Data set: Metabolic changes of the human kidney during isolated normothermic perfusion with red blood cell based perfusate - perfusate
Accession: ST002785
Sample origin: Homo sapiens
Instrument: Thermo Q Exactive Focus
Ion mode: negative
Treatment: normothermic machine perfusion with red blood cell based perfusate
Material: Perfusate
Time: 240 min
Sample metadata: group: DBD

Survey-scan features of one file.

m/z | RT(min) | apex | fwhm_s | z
78.956 | 13.19 | 3.0e4 | 3 | -
199.957 | 13.19 | 2.9e4 | 3 | -
125.900 | 13.20 | 4.3e4 | 5 | -
188.059 | 13.20 | 2.8e4 | 4 | -
445.034 | 13.21 | 4.5e4 | 17 | -
156.895 | 13.21 | 3.9e4 | 11 | -
446.028 | 13.21 | 2.8e4 | 3 | -
113.024 | 13.21 | 2.8e4 | 9 | -
174.899 | 13.21 | 8.0e4 | 11 | -
175.021 | 13.21 | 6.8e4 | 3 | -
96.986 | 13.21 | 3.2e4 | 13 | -
125.900 | 13.22 | 5.2e4 | 7 | -
145.077 | 13.22 | 3.4e4 | 18 | -
252.944 | 13.22 | 2.8e4 | 46 | -
174.907 | 13.23 | 4.9e4 | 8 | -
276.886 | 13.23 | 4.6e4 | 11 | -
88.988 | 13.24 | 2.3e5 | 98 | -
191.055 | 13.24 | 3.4e4 | 4 | -
307.876 | 13.24 | 3.2e4 | 3 | -
123.021 | 13.25 | 1.1e5 | 109 | -
103.003 | 13.25 | 6.7e4 | 150 | -
182.997 | 13.26 | 2.8e4 | 8 | -
201.123 | 13.27 | 3.1e4 | 29 | -
159.893 | 13.28 | 3.1e4 | 12 | -
746.808 | 13.28 | 3.1e4 | 30 | -
130.060 | 13.28 | 3.0e4 | 9 | -
467.047 | 13.29 | 7.0e4 | 27 | -
78.959 | 13.29 | 2.1e5 | 4 | -
119.069 | 13.29 | 5.3e4 | 24 | -
115.007 | 13.30 | 2.5e5 | 21 | -
351.923 | 13.30 | 2.0e5 | 113 | -
256.947 | 13.30 | 6.5e4 | 18 | -
136.892 | 13.30 | 3.2e4 | 6 | -
287.081 | 13.30 | 2.6e5 | 36 | -
76.970 | 13.31 | 5.4e4 | 6 | -
724.828 | 13.31 | 3.3e4 | 4 | -
151.061 | 13.33 | 3.1e4 | 8 | -
174.894 | 13.33 | 2.5e5 | 7 | -
118.999 | 13.33 | 4.6e4 | 10 | -
175.020 | 13.34 | 2.4e5 | 1 | -
